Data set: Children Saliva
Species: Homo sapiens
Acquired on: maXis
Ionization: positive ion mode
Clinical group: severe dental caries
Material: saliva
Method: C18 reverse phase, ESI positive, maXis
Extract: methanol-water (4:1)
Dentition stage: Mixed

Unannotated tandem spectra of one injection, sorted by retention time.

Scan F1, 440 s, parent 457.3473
97.096	16
136.048	20
139.028	16
165.103	15
166.099	10
180.957	9
184.080	6
185.076	16
195.135	12
201.182	18
239.995	13
257.171	10
265.050	12
289.175	6
313.225	15
359.014	13
397.199	7
413.262	9
416.258	17
433.299	6
439.337	10
441.285	7
455.239	8
455.264	11
455.292	10
455.331	12
457.352	100

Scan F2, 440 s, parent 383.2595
101.007	22
107.070	18
109.095	18
132.992	9
133.982	15
157.078	11
165.124	15
179.999	18
216.189	18
231.182	14
253.242	16
299.171	14
312.165	11
313.179	57
321.162	12
323.218	13
345.130	25
350.304	14
363.319	33
365.259	15
366.298	12
381.190	19
381.339	5
383.255	100

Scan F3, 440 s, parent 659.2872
135.026	5
151.089	10
156.021	6
184.067	11
191.109	9
212.077	6
276.207	6
286.033	10
331.161	7
332.338	7
335.252	10
350.196	6
358.065	7
373.293	5
376.321	10
377.323	7
442.295	7
468.406	7
473.245	7
525.324	5
563.082	6
582.262	8
602.380	5
613.386	6
636.082	7
637.267	4
640.281	6
643.586	12
644.588	19
645.898	12
649.894	7
656.559	7
657.197	7
657.448	6
657.600	6
659.285	100

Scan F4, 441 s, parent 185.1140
114.956	17
117.982	58
127.095	28
127.126	6
127.974	21
140.997	12
141.987	27
161.967	40
163.113	54
185.110	100

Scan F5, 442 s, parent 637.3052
163.014	11
273.158	6
294.988	12
319.252	8
323.222	11
337.021	30
367.018	10
369.275	13
371.255	10
377.273	9
379.177	11
393.081	24
394.082	11
454.227	12
467.360	12
469.117	22
469.184	8
477.314	10
523.223	11
525.180	34
526.197	17
529.233	8
551.083	13
568.817	12
581.188	9
581.249	45
582.251	20
590.256	17
599.218	7
609.346	8
617.391	7
620.356	8
634.393	7
635.319	7
635.609	7
637.306	100

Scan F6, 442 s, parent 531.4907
89.065	6
113.130	6
123.118	15
124.120	5
140.143	6
147.115	4
175.954	6
215.058	4
239.236	5
266.217	7
279.259	3
283.161	9
285.243	6
295.940	5
300.101	5
303.914	5
347.329	3
349.348	8
370.177	5
379.279	4
407.309	7
407.838	6
430.222	5
437.326	6
456.378	4
458.400	15
491.294	5
493.207	7
499.351	5
509.309	6
514.372	7
515.870	6
529.311	8
529.359	8
529.447	5
531.488	100

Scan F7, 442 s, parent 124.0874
123.082	17
123.963	4
124.036	6
124.086	100

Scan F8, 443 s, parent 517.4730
123.117	8
130.098	1
140.146	1
152.112	1
154.063	1
165.090	1
168.099	1
196.134	1
201.151	1
210.149	1
252.189	1
259.079	1
286.213	1
319.368	1
322.277	1
378.337	4
379.290	1
379.333	1
381.355	1
411.152	1
425.323	1
426.372	1
430.296	1
442.366	1
444.384	12
445.387	5
446.399	1
451.349	1
462.355	1
475.757	1
498.230	1
509.360	1
515.305	2
515.380	1
515.457	1
517.472	100

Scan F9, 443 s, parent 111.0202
91.008	100
111.023	71

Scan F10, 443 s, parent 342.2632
76.039	13
97.100	11
127.079	9
129.090	10
146.030	11
157.089	12
161.094	47
163.070	12
175.121	15
176.118	10
177.092	33
209.115	9
235.171	33
236.171	10
247.244	17
249.189	100
250.186	27
267.212	9
282.284	18
283.264	14
284.264	10
299.303	11
308.250	8
308.302	10
322.297	10
325.227	5
325.284	22

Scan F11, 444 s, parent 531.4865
115.965	7
123.114	16
163.076	14
178.094	5
179.006	8
197.163	8
207.102	11
224.948	6
228.072	6
229.150	5
239.126	10
251.172	5
252.130	6
262.186	6
265.980	5
283.154	10
325.190	6
327.273	5
341.312	5
351.274	6
353.281	6
413.247	5
423.318	11
427.289	6
431.214	6
458.402	19
469.238	5
478.343	5
488.270	5
492.354	4
493.275	8
499.364	10
528.383	4
529.367	5
529.394	5
531.486	100

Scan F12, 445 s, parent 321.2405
109.101	33
111.118	83
149.132	50
169.123	51
207.180	61
241.897	47
245.074	58
277.219	62
279.853	45
281.901	100
303.264	51
319.231	66

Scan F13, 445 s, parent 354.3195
110.120	3
115.076	6
127.077	10
129.073	7
161.099	7
169.086	6
227.206	5
231.210	6
236.231	7
267.243	14
270.278	5
278.257	4
287.072	4
295.257	40
295.296	5
297.254	3
313.292	27
314.119	4
314.299	8
314.859	8
315.073	3
319.292	7
322.249	6
325.275	6
329.273	5
331.302	79
332.296	5
335.074	5
336.312	5
337.249	6
337.274	5
349.313	6
352.246	6
352.319	6
354.319	100

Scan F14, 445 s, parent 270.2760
85.103	15
97.098	19
99.105	5
111.119	29
115.076	14
135.114	18
139.072	16
153.165	6
181.155	15
191.089	13
233.149	11
251.233	10
270.279	100

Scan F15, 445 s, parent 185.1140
114.955	29
125.003	12
142.099	20
142.920	22
143.958	31
145.928	15
145.957	29
161.966	15
163.114	3
167.117	8
185.115	100

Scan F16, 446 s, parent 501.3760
123.010	14
123.074	13
163.073	78
164.074	18
177.089	44
179.105	19
179.144	9
181.050	15
193.113	9
207.097	25
224.129	12
239.120	48
240.119	9
280.075	9
283.152	39
290.074	9
341.708	12
352.186	10
363.282	18
393.298	60
394.298	40
395.301	12
398.283	9
412.161	10
421.187	9
424.160	10
427.180	10
439.106	10
439.326	11
469.348	100
470.335	20
476.403	15
484.043	9
487.362	18
489.376	9
499.297	11

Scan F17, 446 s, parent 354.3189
75.028	10
97.048	7
99.064	16
100.064	6
101.045	8
109.048	14
115.059	5
127.114	11
131.092	17
145.105	6
147.084	8
149.080	7
167.068	5
168.955	10
187.096	11
201.104	9
218.199	9
223.202	6
265.229	7
275.177	6
286.784	6
293.206	10
295.317	5
296.259	9
311.277	6
313.290	20
314.309	14
322.177	3
331.303	100
332.307	24
335.332	3
339.297	6
349.304	8
352.205	3
352.334	7
354.321	77

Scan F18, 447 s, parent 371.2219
147.083	12
178.886	10
201.092	9
234.014	12
234.065	13
243.001	15
250.971	12
251.969	11
253.175	12
255.191	12
265.026	11
266.998	23
268.002	16
268.989	14
279.214	9
280.968	13
281.048	14
283.053	10
285.010	52
286.009	11
286.956	10
299.065	11
305.017	12
322.328	13
324.305	8
329.178	28
332.260	9
355.071	92
356.068	31
356.149	8
356.284	10
357.073	21
369.274	13
369.342	11
369.419	13
371.223	100

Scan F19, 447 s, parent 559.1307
137.084	1
151.145	1
179.086	1
179.188	2
184.077	3
207.036	3
208.035	1
210.038	1
223.066	6
224.060	2
225.056	3
226.065	2
228.048	1
253.208	1
268.003	2
268.956	2
269.003	2
283.044	3
285.024	2
285.052	1
285.151	1
288.003	2
298.088	1
301.066	4
330.964	1
357.062	3
358.079	2
359.065	1
372.096	3
373.099	14
374.106	3
497.283	2
501.234	2
523.131	2
557.327	2
559.131	100

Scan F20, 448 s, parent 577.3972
164.988	24
165.947	22
167.053	19
177.167	23
205.204	23
225.988	28
226.986	22
238.965	21
239.006	41
240.984	100
254.962	23
255.001	30
256.978	39
257.984	22
266.251	17
268.977	23
269.033	22
272.989	18
281.052	20
299.061	50
323.095	54
325.071	35
326.076	61
327.096	46
339.020	17
339.107	20
341.093	17
342.108	28
344.095	23
393.176	54
409.178	19
425.195	25
509.305	35
534.400	23
574.367	27
575.103	57

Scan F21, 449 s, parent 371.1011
119.972	4
139.149	4
173.121	6
192.980	4
209.121	5
250.968	11
251.016	3
251.980	7
252.968	3
266.013	4
266.999	18
268.002	4
268.995	12
269.984	4
281.052	17
282.029	5
283.044	4
285.008	34
286.007	14
287.006	8
299.065	6
339.037	3
354.285	3
355.068	100
356.068	44
357.072	22
369.283	4
371.098	24

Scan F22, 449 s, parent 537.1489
206.160	3
207.037	12
223.063	33
224.068	8
225.046	8
226.050	3
265.015	4
266.998	20
267.998	8
268.992	8
281.053	12
285.006	29
285.091	3
286.013	6
287.008	7
297.083	11
299.064	30
300.072	6
301.070	4
323.070	4
341.031	5
343.021	4
355.070	73
356.072	17
357.070	14
371.048	3
371.101	100
372.101	48
373.097	22
374.093	4
374.206	3
429.083	7
477.322	3
534.513	6
535.360	4

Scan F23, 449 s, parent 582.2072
101.057	13
120.993	14
140.101	13
194.162	19
219.171	13
223.064	14
224.065	13
225.060	16
242.986	13
244.991	14
254.962	19
257.011	18
271.117	13
277.182	13
283.106	13
283.143	13
291.160	100
293.168	45
299.063	12
309.218	14
322.126	13
326.076	17
327.072	14
329.095	12
363.146	13
391.248	12
397.245	21
403.312	16
443.284	23
461.289	17
504.109	13
520.137	18
545.474	14
579.195	14
579.404	15
582.205	23

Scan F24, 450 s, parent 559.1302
127.075	2
140.107	3
147.043	3
163.082	3
169.046	3
173.119	3
187.114	3
194.131	4
224.061	2
226.102	4
227.039	4
237.018	3
268.990	6
269.156	2
282.050	4
287.015	3
288.004	4
291.272	3
295.177	3
301.223	3
356.070	5
357.060	4
372.101	6
372.289	4
373.098	10
374.090	3
374.107	3
375.087	3
481.008	3
497.294	3
499.352	3
520.250	3
526.255	3
527.348	3
557.346	4
559.130	100

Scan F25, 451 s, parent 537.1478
160.922	10
207.012	11
207.036	24
223.070	15
224.086	11
225.040	14
250.969	11
269.001	11
273.261	11
279.238	26
279.970	11
280.948	11
281.053	11
299.324	12
320.039	12
355.074	35
356.074	28
371.102	89
371.155	10
372.106	26
373.095	14
403.023	12
413.087	17
415.084	13
452.116	12
456.125	14
460.425	12
461.411	29
462.422	16
498.158	11
499.263	15
533.504	25
534.334	11
534.507	100
535.363	32
535.506	27

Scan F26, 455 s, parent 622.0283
117.094	5
133.083	5
161.132	5
163.109	5
165.166	4
191.958	5
209.049	5
228.910	6
229.928	5
233.180	6
248.920	8
267.940	5
268.986	6
270.000	5
285.938	6
289.943	4
290.949	5
295.161	5
305.223	4
329.980	5
331.256	6
331.969	5
335.116	5
351.286	8
407.303	6
411.980	4
413.984	4
437.296	4
475.996	6
507.892	5
540.019	13
588.364	5
604.346	4
605.353	6
619.430	4
622.026	100

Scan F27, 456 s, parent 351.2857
127.150	12
149.030	8
153.161	12
205.192	4
241.110	4
250.250	12
255.211	10
277.135	8
291.153	8
291.196	8
291.232	4
308.266	13
331.304	8
348.189	4
349.232	5
349.271	13
351.290	100

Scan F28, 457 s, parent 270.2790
97.099	6
125.132	5
129.088	4
141.161	3
211.216	5
228.239	6
251.179	4
251.212	7
253.261	7
270.282	100

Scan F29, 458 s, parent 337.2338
97.065	3
109.103	4
110.106	3
115.961	2
128.115	1
157.007	3
157.117	2
165.127	4
166.123	3
176.107	3
185.012	4
193.112	2
198.182	1
203.180	3
228.734	2
243.097	2
277.299	3
279.207	3
293.279	3
295.113	2
296.268	3
301.293	2
313.897	3
315.176	2
315.934	2
317.338	2
320.304	2
335.216	4
335.258	5
335.295	5
337.235	100

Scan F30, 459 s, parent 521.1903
123.117	11
281.114	7
282.127	3
307.003	3
334.995	7
380.357	4
446.399	12
447.401	8
519.265	7
519.336	3
519.485	85
521.192	100

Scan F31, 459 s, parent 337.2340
93.071	10
97.103	16
129.996	15
165.990	17
167.018	12
203.015	14
260.243	5
277.254	8
279.208	14
295.137	3
313.027	11
315.927	4
319.303	9
319.920	4
321.317	7
328.009	11
333.947	8
335.250	13
335.306	15
337.236	100

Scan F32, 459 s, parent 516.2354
85.104	5
123.114	5
131.062	4
185.026	4
187.021	12
227.044	5
251.047	6
252.048	8
253.078	5
259.142	4
261.081	4
273.144	4
287.085	4
304.012	100
305.016	18
306.023	5
307.113	4
313.004	13
314.006	7
329.132	4
329.967	5
331.020	22
363.171	23
364.176	8
419.237	6
420.229	4
420.259	4
444.376	4
472.197	18
473.210	9
475.295	22
476.302	8
499.196	15
499.354	5
500.207	8
513.371	4

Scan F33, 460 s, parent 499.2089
187.021	7
226.031	3
227.040	9
258.005	5
260.021	4
288.015	14
304.012	100
305.015	12
306.014	11
313.009	12
331.023	14
332.025	5
441.213	5
472.197	14
473.199	4
497.278	45

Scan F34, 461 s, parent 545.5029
109.101	3
123.118	16
154.084	3
184.072	3
193.194	2
195.099	2
214.134	2
229.127	2
251.045	2
253.183	3
275.270	4
294.242	3
307.105	3
309.058	3
309.217	3
359.153	3
386.952	3
387.181	3
388.357	2
406.366	4
407.368	5
416.324	3
431.230	2
459.273	2
470.391	5
471.371	6
472.348	3
472.412	16
473.416	7
474.441	4
509.438	2
525.080	4
527.381	2
543.485	13
543.658	3
545.502	100

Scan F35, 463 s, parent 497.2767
97.094	4
121.016	5
123.115	4
151.072	5
170.027	4
184.073	5
195.129	4
213.106	3
262.225	4
267.060	3
281.247	4
285.237	3
288.003	3
304.006	10
306.020	3
312.076	3
313.272	4
314.179	3
314.928	5
361.237	3
399.958	5
421.244	3
422.947	5
429.279	4
431.309	5
432.327	4
441.211	7
452.172	4
453.307	6
459.274	4
475.403	5
477.309	3
478.307	5
490.339	4
495.345	13
497.281	100

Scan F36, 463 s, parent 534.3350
123.117	14
178.020	6
179.999	6
185.114	5
251.045	66
252.045	22
278.179	5
281.123	8
307.108	30
309.147	6
363.172	88
364.177	14
371.099	6
378.190	8
404.200	12
404.273	6
406.200	8
419.239	55
420.235	18
421.275	5
454.121	5
456.316	6
458.393	21
459.402	16
460.413	10
461.423	6
475.297	100
476.296	36
497.279	6
502.829	10
516.327	6
531.339	6
531.485	46
532.353	6
532.434	5
532.494	20

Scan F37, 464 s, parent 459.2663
122.094	18
161.102	39
167.116	38
179.144	26
215.045	21
218.126	29
231.061	26
237.134	25
239.126	20
245.813	17
253.059	21
253.093	25
266.178	31
291.073	100
307.120	25
309.210	22
309.275	20
311.158	34
340.202	34
347.144	41
359.223	25
374.279	12
381.287	22
399.310	36
403.209	72
404.160	14
404.208	31
413.340	16
417.029	12
420.333	20
424.203	22
438.301	21
443.463	24
456.279	20
457.304	21
459.268	87

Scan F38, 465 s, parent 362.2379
185.057	83
186.061	9
203.070	9
226.086	4
243.099	29
273.146	100
274.151	13
342.313	3
360.359	3
362.237	3

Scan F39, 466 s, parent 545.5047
87.053	1
95.087	3
97.091	2
105.000	9
112.081	2
123.010	3
123.116	8
125.132	1
165.161	4
172.061	2
213.128	3
239.200	3
257.214	3
259.133	2
271.174	7
289.181	4
291.200	2
341.075	2
343.199	3
345.205	5
345.248	2
346.210	2
406.377	2
408.295	3
408.378	2
472.409	22
472.504	2
473.417	6
474.425	2
499.346	3
511.387	2
529.389	48
530.397	9
543.336	5
543.490	3
545.506	100

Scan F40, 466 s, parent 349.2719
182.046	5
209.116	6
237.180	7
250.237	6
272.953	6
275.262	5
279.076	12
287.019	2
291.295	7
293.216	5
296.124	9
307.265	3
309.232	4
310.308	5
346.410	2
347.257	6
347.289	5
347.354	16
349.272	100
